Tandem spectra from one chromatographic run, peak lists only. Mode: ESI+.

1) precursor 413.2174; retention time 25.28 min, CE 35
271.2428 78
284.2000 128
301.3704 84
315.2313 97
332.0657 56
332.9045 68
343.8777 235
344.9129 999
354.3763 53
357.1198 60
375.4011 105
381.1053 67
382.2068 53
385.1731 55
395.2641 259
396.1051 93
396.9066 86
403.9339 104

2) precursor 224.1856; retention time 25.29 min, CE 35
168.1475 21
182.9832 182
197.0470 25
207.0482 999
208.1156 195

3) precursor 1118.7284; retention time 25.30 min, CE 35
614.2482 716
681.0853 821
682.4365 160
750.3279 999
795.4836 506
945.3018 561
956.3969 253
1082.6871 637
1100.3359 516

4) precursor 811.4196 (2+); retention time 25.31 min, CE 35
666.3046 128
667.0624 50
680.2233 476
680.9299 178
722.9321 179
728.5323 61
736.7379 999
737.4131 461
788.3604 195
789.1428 69
793.3571 82
794.0211 77
995.5210 54
1066.5117 72
1164.4204 76
1165.5375 227
1166.5779 56
1222.5273 99

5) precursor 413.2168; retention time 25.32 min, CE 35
155.0551 36
162.0531 25
211.0081 40
227.1687 90
237.0785 36
253.0414 60
298.2905 29
301.2151 126
307.2793 30
319.3065 43
329.2822 31
343.6830 129
345.0217 999
381.3764 164
383.2130 38
395.3560 475
397.3593 65
409.0000 25

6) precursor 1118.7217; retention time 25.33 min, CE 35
610.4741 291
944.1371 504
957.2086 285
988.4010 999
1021.2502 367
1076.6941 362

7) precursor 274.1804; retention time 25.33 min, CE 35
187.1536 171
204.2341 44
232.1732 47
246.2170 999
256.1294 78

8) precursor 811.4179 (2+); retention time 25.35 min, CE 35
666.1835 123
666.9752 57
680.2446 533
680.9670 163
722.8126 141
728.1583 71
736.7841 999
737.4878 369
788.5109 232
789.3246 46
793.6416 133
995.4204 46
1065.4891 50
1066.4661 84
1164.4839 101
1165.5317 190
1166.4727 64
1222.4788 94

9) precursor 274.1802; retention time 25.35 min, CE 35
187.1078 109
204.2446 23
215.1864 25
246.1790 999
256.2290 64

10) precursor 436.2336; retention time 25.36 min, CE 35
159.1669 66
184.2200 65
185.2239 159
186.0662 178
187.1382 176
195.2417 91
202.9301 45
204.2210 538
233.1929 151
238.7785 37
246.0722 37
273.1522 262
274.1563 999
390.4170 39
394.7298 41
404.0370 84
408.2909 114
418.2412 219

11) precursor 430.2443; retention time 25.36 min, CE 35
145.0391 21
187.2032 274
205.0451 269
233.1036 999
253.0638 24
258.2721 22
273.1300 72
349.2203 26
370.4066 30
387.3308 27
395.4695 23
412.3319 154

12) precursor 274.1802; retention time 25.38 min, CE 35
187.1507 84
246.1310 999
256.2534 49

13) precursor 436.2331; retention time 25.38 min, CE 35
145.0232 72
185.0483 290
186.1334 258
187.2263 80
195.2227 134
204.0933 694
233.2579 234
246.2332 116
273.1849 363
274.1878 999
365.2023 75
382.3016 93
390.9284 78
400.1149 122
404.3218 215
408.2864 191
418.2280 294
419.7109 80

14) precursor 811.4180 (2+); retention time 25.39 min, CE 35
666.1782 93
667.0017 35
679.8611 95
680.5388 377
722.8647 118
728.1765 35
736.9557 999
788.2325 161
789.0456 63
793.5304 82
801.8809 28
1065.4199 41
1066.4778 53
1164.5447 60
1165.5166 135
1166.5256 42
1221.5626 28
1222.5692 50

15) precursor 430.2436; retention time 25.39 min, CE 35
159.1654 84
187.0771 271
205.1660 148
233.0958 999
237.1333 29
271.3072 38
273.2348 39
370.2252 21
377.0086 29
384.0937 28
386.3443 36
394.3593 156
395.1775 92
412.2485 233

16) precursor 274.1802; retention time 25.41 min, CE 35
187.1667 118
204.1981 29
215.1591 28
246.1840 999
256.2778 52

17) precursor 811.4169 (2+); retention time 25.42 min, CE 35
666.1828 96
666.9716 27
679.8041 77
680.5173 404
722.3760 32
723.1247 132
727.7346 27
736.9775 999
788.5311 181
793.6177 70
802.0712 34
994.3584 26
1065.4106 34
1066.4355 63
1164.4924 58
1165.4688 129
1166.5166 47
1222.5087 63

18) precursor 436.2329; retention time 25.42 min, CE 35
185.1910 312
186.0457 76
187.0984 108
197.0301 103
204.1273 464
233.1467 179
273.0619 421
274.2327 999
361.4019 73
375.1717 125
382.3955 65
390.3288 133
391.1948 156
400.1681 203
404.0049 97
408.1167 84
418.1471 364
422.2649 112

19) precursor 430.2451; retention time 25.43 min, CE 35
159.0545 52
165.0130 30
187.2018 418
205.1346 309
216.1243 54
233.1955 999
266.1137 79
267.2067 42
272.2994 40
299.2456 40
346.2659 112
349.2112 30
381.2934 141
384.1067 39
392.7638 41
395.2805 163
403.1725 57
412.3220 591

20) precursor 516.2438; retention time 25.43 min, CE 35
157.1458 158
159.1707 159
187.1504 161
197.2335 162
215.1424 252
231.1640 204
233.1083 999
248.8857 474
249.9488 78
267.0833 53
284.0117 222
354.1213 50
426.9834 149
445.0220 129
463.0592 643
481.0063 77
498.3972 79
499.1202 37

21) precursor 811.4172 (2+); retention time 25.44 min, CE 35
666.3441 192
680.2027 513
680.9308 206
722.7715 170
728.1226 84
736.7216 999
737.5054 380
788.3252 210
789.0958 69
793.2407 54
794.0987 126
802.1288 50
1065.3352 51
1066.3916 83
1164.6149 106
1165.5369 200
1166.5851 63
1222.3776 105

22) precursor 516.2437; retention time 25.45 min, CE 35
157.1457 97
159.1534 122
197.1677 100
213.1199 50
215.2072 243
231.0445 180
233.1686 999
249.0142 394
250.1245 69
284.1871 141
427.0049 189
445.1909 187
462.5317 84
463.2612 520
481.2256 41
497.5026 47
498.3486 73
507.4226 46

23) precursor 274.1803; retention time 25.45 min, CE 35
187.1981 150
204.2134 40
210.0596 29
215.2523 57
233.0982 20
246.1490 999
256.2581 118

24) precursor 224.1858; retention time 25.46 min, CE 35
182.9798 160
188.1088 24
207.1504 999
208.1165 127
215.0009 28

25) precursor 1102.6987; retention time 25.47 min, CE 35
339.1805 60
485.3864 155
486.3440 201
504.3945 63
608.2920 51
647.3794 128
648.3286 315
665.2048 744
666.2474 999
746.3754 83
874.4581 51
892.4197 168
971.4586 85
989.1060 51
1044.3643 238
1074.5198 46
1083.9172 48
1084.6024 398

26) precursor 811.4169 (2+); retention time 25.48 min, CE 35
666.2527 157
666.9630 59
680.1988 518
680.9077 190
722.7190 119
723.5771 51
728.0391 63
736.7495 999
737.3941 316
738.0493 74
788.5646 272
793.5811 153
995.4457 46
1066.4211 90
1164.5088 98
1165.4908 214
1166.5172 62
1222.5564 75

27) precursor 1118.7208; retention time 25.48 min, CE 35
364.2227 283
756.4034 698
845.3875 649
871.7164 163
893.3058 499
957.0625 132
959.7941 999
1006.5664 276

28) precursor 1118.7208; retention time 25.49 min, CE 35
502.5952 346
681.2614 420
682.6489 186
859.3181 999
991.8547 679
1064.2458 526
1101.0941 183

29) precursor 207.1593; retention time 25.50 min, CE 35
89.0827 233
107.1336 26
133.0850 551
145.0717 361
151.0701 999
161.1594 51
189.1214 71
190.1572 50

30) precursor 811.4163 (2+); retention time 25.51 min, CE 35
666.2249 114
666.8682 57
680.2212 465
680.8942 104
722.6744 93
723.4435 59
728.0869 73
736.4599 222
737.0648 999
788.3245 130
788.9938 79
793.6203 88
802.0719 35
1066.4473 64
1164.6599 80
1165.5178 161
1166.4884 52
1222.5039 72

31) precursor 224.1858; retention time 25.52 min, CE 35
161.1279 58
182.9703 79
196.0056 32
197.1105 41
198.9725 21
207.0706 999
208.0987 190
210.1310 25
215.1443 44

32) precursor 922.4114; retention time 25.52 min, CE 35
412.0788 124
485.1318 673
565.1590 158
567.1721 418
595.1190 88
617.2486 341
678.8336 112
713.8270 633
740.4202 301
765.2033 351
770.0042 203
789.9988 748
809.7627 80
868.4006 275
878.6109 123
888.4174 235
893.0439 376
904.3578 999

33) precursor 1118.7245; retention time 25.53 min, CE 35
585.4878 610
1030.4414 351
1073.2174 268
1100.2249 999

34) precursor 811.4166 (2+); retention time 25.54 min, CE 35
666.5186 148
680.3895 659
681.3953 54
722.8353 161
723.6664 43
727.8458 43
728.5993 48
736.7676 999
737.4431 282
788.5048 258
793.3923 58
794.0837 83
1065.4203 47
1066.4485 73
1164.4253 95
1165.5132 213
1166.5819 50
1222.5273 89

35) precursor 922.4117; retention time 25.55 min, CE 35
310.3382 184
394.4836 131
545.9636 141
663.7099 359
665.8137 438
674.2261 679
679.2348 301
739.4240 451
760.1237 88
782.2066 348
789.8178 999
830.9271 355
836.0532 637
878.3561 338
895.1352 833
904.1013 200

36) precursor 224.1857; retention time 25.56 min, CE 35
182.9215 203
197.0027 23
207.1642 999
208.1243 198

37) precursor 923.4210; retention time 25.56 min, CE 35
445.2981 196
453.1389 201
526.4708 101
561.1422 284
668.3660 218
790.7319 268
791.5771 147
833.0045 341
836.8922 233
848.4378 999
853.6771 308
862.8951 752
872.8355 365
905.3094 304

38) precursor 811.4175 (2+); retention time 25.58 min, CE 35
666.2371 117
680.2311 470
681.0075 128
722.8478 115
728.1942 66
736.3942 167
737.0353 999
737.9332 46
788.2932 164
789.0068 80
793.4363 51
794.0739 68
802.1223 49
1066.5276 84
1164.5699 87
1165.5667 158
1166.5330 59
1222.5200 79

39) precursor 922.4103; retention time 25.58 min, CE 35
301.9636 68
432.2763 158
565.9260 323
594.8272 97
634.0063 161
677.9016 157
783.4496 458
789.9417 999
791.5204 680
806.3163 140
874.1847 111
903.6609 155
904.3004 444

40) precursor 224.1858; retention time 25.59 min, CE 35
183.0154 186
189.0282 27
207.0978 999
208.1059 190

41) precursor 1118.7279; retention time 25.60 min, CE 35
715.3113 477
768.2415 702
809.1141 999
1100.2650 471

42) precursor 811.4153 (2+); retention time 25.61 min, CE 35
666.1861 101
666.9775 43
680.2526 440
680.9907 139
722.9937 91
723.7044 27
727.8504 31
736.9359 999
737.9134 38
788.5189 184
793.7125 63
995.4372 34
1065.3848 30
1066.4717 63
1164.5498 73
1165.5298 137
1166.4596 42
1222.5328 53

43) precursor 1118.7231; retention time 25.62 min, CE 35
372.9414 317
589.3066 333
867.2521 282
881.6631 450
887.1453 999
939.5608 512
1020.1926 193

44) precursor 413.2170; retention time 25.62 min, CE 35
231.2732 64
251.1021 98
267.2008 57
301.2995 102
320.7534 57
323.0345 68
334.4050 74
340.1569 68
344.0856 219
345.0426 999
351.1921 104
381.0348 175
382.3647 80
389.2892 56
395.2445 556
396.3849 142
397.1759 63
402.8353 142

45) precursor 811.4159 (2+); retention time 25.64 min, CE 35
666.4631 105
680.2072 491
680.9174 206
722.7935 116
723.5799 73
728.0115 83
736.7228 999
737.4147 357
788.5181 227
793.7585 113
802.0379 34
1065.4587 39
1066.4653 83
1164.4602 82
1165.5145 220
1166.4426 74
1221.5991 49
1222.5620 88

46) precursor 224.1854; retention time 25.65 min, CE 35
161.0533 20
178.0770 30
182.9431 292
189.0897 34
195.8813 32
197.0137 24
207.1274 999
208.0418 285
210.1316 26

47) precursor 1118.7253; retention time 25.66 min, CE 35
582.4149 866
615.1299 456
682.2069 553
776.4092 827
988.3923 540
1086.4746 999
1101.0416 748

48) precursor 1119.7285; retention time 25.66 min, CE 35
763.1473 999
889.1310 564
967.6871 113
1021.0786 721

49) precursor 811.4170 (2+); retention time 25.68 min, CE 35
666.4891 144
679.7789 148
680.4836 501
722.7308 113
728.1287 67
736.2735 235
736.9767 999
788.5135 215
793.5743 104
801.8234 38
995.4774 34
1065.4601 48
1066.4543 72
1164.4529 97
1165.4753 186
1166.5059 52
1221.4739 41
1222.5537 64

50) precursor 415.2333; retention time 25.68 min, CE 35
162.0980 126
253.2690 61
255.1661 69
263.2125 77
283.7554 108
346.9580 222
364.7723 68
378.9910 100
383.9513 69
384.8512 51
391.9146 177
396.2872 999
397.2593 347
398.3341 50
399.8690 158
404.0404 434
406.8547 584
407.9576 81

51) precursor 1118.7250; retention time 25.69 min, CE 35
395.3478 739
776.8501 277
783.0760 474
799.5291 999
960.4064 172
1019.2185 138
1101.8369 273

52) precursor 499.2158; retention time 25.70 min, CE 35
184.9883 74
187.1806 106
233.0571 157
251.1101 213
321.1279 114
337.4073 113
358.8378 97
374.1818 73
385.2314 74
435.3043 76
437.2669 154
445.2589 140
453.2542 999
463.0059 178
471.4557 76
480.7321 303
481.3525 363
489.8088 121

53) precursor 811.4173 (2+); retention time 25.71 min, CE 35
666.4643 153
680.2175 520
680.9718 157
722.8199 141
723.5806 60
728.1119 80
736.7030 999
737.4682 407
788.4890 272
793.6841 110
802.2175 52
995.4417 35
1066.4332 86
1164.5137 118
1165.5286 157
1166.5100 68
1221.5040 47
1222.5277 95

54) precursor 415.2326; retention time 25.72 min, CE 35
162.1808 68
241.2390 87
254.2529 138
255.1003 102
283.7930 132
345.9604 80
347.0087 159
383.9987 128
384.8868 42
388.0548 56
392.1320 60
396.2533 999
397.2823 296
399.8502 182
402.3222 59
403.4190 87
404.0195 321
406.8360 568

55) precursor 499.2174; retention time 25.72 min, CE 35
205.2461 41
207.1462 36
233.1285 127
251.2000 132
277.0213 53
289.1284 40
305.3233 113
383.9814 44
385.4037 65
390.0049 37
437.1168 210
453.2305 999
455.2977 73
462.0381 184
466.7436 142
472.0627 125
480.7932 435
481.4735 431

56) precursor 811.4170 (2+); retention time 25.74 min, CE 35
308.2867 24
666.1979 117
667.0630 29
680.3851 478
681.3956 36
722.9031 138
728.1890 53
736.8885 999
737.8232 52
788.5069 180
793.6767 84
1065.5293 37
1066.4575 51
1164.6299 61
1165.5641 142
1166.5295 45
1221.4926 32
1222.4998 56

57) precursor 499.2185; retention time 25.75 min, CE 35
161.1895 42
223.1105 83
231.0878 74
255.1185 46
295.1530 38
337.2518 113
351.0927 173
363.2860 77
377.3557 144
381.1352 94
421.7701 157
425.4728 127
431.2348 64
437.4648 86
453.2823 999
456.7260 127
481.1817 465
489.5990 70

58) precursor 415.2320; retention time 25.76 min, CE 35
233.1384 77
240.0449 62
241.1005 118
242.1374 54
254.1703 98
255.2878 55
257.9647 47
269.7686 57
302.0533 57
347.0078 153
383.9619 184
387.7970 49
396.2233 773
397.3078 233
400.1060 50
404.0677 98
406.7779 999
407.8398 65

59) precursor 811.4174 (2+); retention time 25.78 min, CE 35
666.3805 157
680.2159 552
680.9822 173
723.0086 187
728.0886 73
736.7716 999
737.4509 330
788.4682 184
793.3449 45
794.0342 61
801.8505 35
1065.3638 41
1066.3832 95
1164.5076 67
1165.4867 178
1166.5759 57
1221.4675 33
1222.4867 82

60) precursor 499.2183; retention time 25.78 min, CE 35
147.0194 101
205.0444 113
233.1979 370
249.0096 92
251.1052 355
307.1718 126
375.4281 118
380.1105 166
437.2914 138
442.9033 192
444.8402 137
451.2438 124
453.3063 999
455.1989 277
476.5114 217
481.3043 290
482.3740 117
490.3605 218

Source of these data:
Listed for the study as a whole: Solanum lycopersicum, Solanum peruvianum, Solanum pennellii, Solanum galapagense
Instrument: LTQ-FT (Thermo Fisher Scientific)
This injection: organism: Solanum habrochaites; cultivar: LA1777; tissue: fruit
Project: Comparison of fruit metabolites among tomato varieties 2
